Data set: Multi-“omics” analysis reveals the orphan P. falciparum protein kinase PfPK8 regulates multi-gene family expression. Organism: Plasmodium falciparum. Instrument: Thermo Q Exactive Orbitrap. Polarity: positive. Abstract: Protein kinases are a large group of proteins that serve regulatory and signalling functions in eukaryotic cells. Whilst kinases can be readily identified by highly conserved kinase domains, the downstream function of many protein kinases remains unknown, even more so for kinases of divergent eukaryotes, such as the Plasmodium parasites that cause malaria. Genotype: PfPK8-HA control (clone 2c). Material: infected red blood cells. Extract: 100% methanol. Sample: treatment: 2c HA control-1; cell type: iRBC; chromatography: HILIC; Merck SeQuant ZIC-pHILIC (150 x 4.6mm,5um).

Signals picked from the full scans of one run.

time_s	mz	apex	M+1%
761	345.046	1.5e5	-
761	285.047	1.4e5	-
761	556.055	1.4e5	-
761	158.096	1.3e5	-
762	550.064	1.8e5	-
762	207.077	1.8e5	-
762	1198.080	1.8e5	-
762	495.063	1.3e5	-
763	448.050	3.3e5	-
763	1194.089	3.3e5	-
763	553.059	3.1e5	-
763	231.134	3.1e5	-
763	327.160	2.5e5	-
763	710.072	2.2e5	-
763	376.146	1.9e5	-
763	503.052	1.7e5	-
763	1200.077	1.5e5	-
763	1113.587	1.4e5	-
763	340.192	1.3e5	-
764	323.064	1.1e6	-
764	203.103	6.1e5	14
764	117.068	3.6e5	-
764	874.074	2.8e5	-
764	873.073	2.2e5	-
764	607.061	1.8e5	-
764	609.058	1.4e5	-
764	442.060	1.3e5	-
764	660.064	1.3e5	-
765	551.062	2.6e5	-
765	163.071	1.2e5	-
766	302.565	1.8e5	59
766	658.065	1.5e5	-
767	322.107	2.5e5	-
767	342.044	1.6e5	-
767	314.280	1.4e5	-
768	100.076	1.2e6	-
768	262.129	5.6e5	9
768	116.088	2.3e5	-
768	1192.092	2.3e5	-
768	872.076	2.2e5	-
768	876.068	2.1e5	66
768	393.051	1.7e5	-
768	340.216	5.1e5	42
768	224.128	3.5e5	-
768	212.074	2.6e5	-
768	340.316	2.2e5	-
768	453.276	2.0e5	-
768	110.071	1.4e5	-
769	172.133	3.2e5	-
769	182.103	2.5e5	-
771	182.065	5.9e5	-
772	231.098	9.5e5	-
772	340.225	3.3e5	-
772	194.118	2.8e5	-
772	189.123	2.7e5	-
772	669.180	2.6e5	37
772	212.078	2.0e5	-
772	816.703	1.9e5	-
772	349.073	1.9e5	-
772	233.113	1.8e5	-
772	333.063	1.7e5	-
772	339.753	1.6e5	-
772	768.552	1.2e5	-
773	123.044	8.8e5	6
773	178.071	8.0e5	-
773	274.092	6.6e5	15
773	182.055	2.1e5	-
773	247.129	1.7e5	-
773	327.172	1.4e5	-
773	307.212	1.2e5	-
773	193.123	1.2e5	-
774	360.140	7.8e5	15
774	147.044	5.8e5	-
774	342.129	2.5e5	-
775	348.070	1.4e6	-
775	247.093	8.4e5	-
775	277.103	7.1e5	16
775	395.177	6.0e5	-
775	340.304	5.1e5	40
775	226.045	4.7e5	-
775	119.049	3.8e5	-
775	265.085	3.1e5	-
775	292.103	3.0e5	-
775	136.043	2.8e5	-
775	134.045	2.4e5	-
775	248.149	2.2e5	-
775	412.304	2.1e5	-
775	200.113	1.9e5	-
775	129.055	1.6e5	-
775	235.172	1.6e5	-
775	125.060	1.3e5	-
776	220.037	5.6e5	15
776	433.168	2.9e5	-
776	473.176	2.7e5	-
776	375.223	2.6e5	18
777	559.225	3.7e5	27
778	349.118	8.5e5	15
778	374.238	7.3e5	14
778	364.158	5.1e5	-
778	400.133	4.0e5	-
